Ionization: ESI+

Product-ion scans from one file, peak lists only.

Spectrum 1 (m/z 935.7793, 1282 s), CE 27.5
67.054; 74%,
81.070; 100%,
82.945; 43%,
83.085; 52%,
95.085; 55%,
121.101; 49%

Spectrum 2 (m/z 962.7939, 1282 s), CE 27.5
81.070; 56%,
95.085; 47%,
98.345; 100%

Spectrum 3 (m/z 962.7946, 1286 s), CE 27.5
83.060; 100%

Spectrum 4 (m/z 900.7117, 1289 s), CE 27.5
67.054; 3%,
69.070; 2%,
74.096; 100%,
81.070; 5%,
95.085; 4%,
102.127; 2%

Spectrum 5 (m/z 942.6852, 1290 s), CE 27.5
67.054; 29%,
81.070; 41%,
88.076; 44%,
88.112; 100%,
93.070; 27%,
95.085; 43%,
109.101; 25%,
874.697; 40%

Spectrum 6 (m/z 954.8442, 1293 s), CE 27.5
74.096; 13%,
102.127; 100%,
103.131; 6%

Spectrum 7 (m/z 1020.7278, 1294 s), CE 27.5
102.127; 46%,
118.086; 39%,
952.740; 100%

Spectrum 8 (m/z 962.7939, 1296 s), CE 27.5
67.054; 71%,
69.070; 58%,
81.070; 96%,
91.054; 86%,
95.085; 83%,
125.942; 95%,
131.085; 54%,
421.816; 51%,
432.920; 100%,
584.116; 57%,
761.343; 59%

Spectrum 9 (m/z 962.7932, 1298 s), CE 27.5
67.054; 66%,
81.070; 98%,
91.054; 55%,
93.070; 61%,
95.085; 92%,
107.085; 47%,
121.101; 53%,
254.190; 85%,
315.690; 100%,
410.967; 95%,
541.976; 90%

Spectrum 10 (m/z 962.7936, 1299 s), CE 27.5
85.909; 68%,
217.870; 81%,
226.821; 80%,
578.927; 97%,
650.168; 84%,
655.705; 92%,
913.730; 100%

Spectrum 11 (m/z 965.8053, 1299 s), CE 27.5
74.096; 36%,
88.076; 50%,
88.112; 100%

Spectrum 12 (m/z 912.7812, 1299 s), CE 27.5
67.054; 69%,
69.070; 52%,
74.096; 96%,
81.070; 74%,
83.085; 50%,
85.101; 54%,
95.086; 100%,
97.101; 49%,
577.515; 100%

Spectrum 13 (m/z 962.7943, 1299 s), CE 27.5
67.054; 75%,
81.070; 100%,
91.054; 48%,
93.070; 54%,
95.085; 95%

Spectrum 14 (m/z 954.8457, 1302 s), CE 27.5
74.096; 5%,
102.128; 100%,
103.131; 2%

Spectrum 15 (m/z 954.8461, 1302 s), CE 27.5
74.096; 4%,
102.128; 100%

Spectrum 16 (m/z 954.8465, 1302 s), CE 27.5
74.096; 4%,
102.127; 100%,
103.131; 2%

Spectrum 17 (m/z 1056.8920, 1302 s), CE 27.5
102.128; 100%,
103.131; 3%

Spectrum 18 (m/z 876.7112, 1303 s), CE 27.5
74.096; 4%,
102.128; 100%

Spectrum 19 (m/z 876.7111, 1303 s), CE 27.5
74.096; 4%,
102.127; 100%

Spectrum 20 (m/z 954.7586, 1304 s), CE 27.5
74.096; 3%,
102.128; 100%

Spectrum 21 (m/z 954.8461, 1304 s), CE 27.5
74.096; 7%,
102.128; 100%,
103.131; 3%

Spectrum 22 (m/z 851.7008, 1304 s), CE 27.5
67.054; 65%,
71.085; 46%,
81.070; 66%,
83.085; 58%,
95.085; 100%,
109.101; 62%

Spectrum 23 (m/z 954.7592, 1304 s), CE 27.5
74.096; 4%,
102.128; 100%

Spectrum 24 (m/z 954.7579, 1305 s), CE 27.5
74.096; 4%,
102.128; 100%

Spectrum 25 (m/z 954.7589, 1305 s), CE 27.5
74.096; 4%,
102.128; 100%

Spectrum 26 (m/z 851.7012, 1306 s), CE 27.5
67.054; 85%,
69.070; 59%,
71.085; 78%,
81.070; 100%,
95.085; 96%,
851.690; 62%

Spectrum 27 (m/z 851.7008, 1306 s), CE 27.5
67.054; 56%,
69.070; 73%,
71.085; 44%,
81.070; 68%,
83.085; 40%,
95.085; 100%,
97.101; 44%,
109.101; 48%,
851.698; 56%

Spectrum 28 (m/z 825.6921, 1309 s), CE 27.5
67.054; 58%,
69.070; 53%,
71.085; 58%,
81.070; 62%,
83.085; 50%,
85.101; 38%,
95.085; 100%,
97.101; 28%,
109.101; 46%,
135.116; 35%,
184.073; 35%,
543.434; 36%,
825.686; 47%

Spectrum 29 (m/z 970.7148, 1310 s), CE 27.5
79.054; 60%,
81.070; 90%,
83.085; 28%,
88.112; 27%,
91.054; 100%,
93.070; 65%,
95.085; 82%,
105.070; 54%,
107.085; 31%,
109.101; 39%,
117.070; 58%,
119.085; 55%,
121.101; 35%,
129.069; 27%,
131.085; 47%,
133.101; 46%,
145.101; 51%,
157.101; 25%,
625.515; 37%,
902.726; 68%

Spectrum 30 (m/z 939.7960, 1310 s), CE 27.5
67.054; 30%,
98.345; 87%,
264.269; 100%
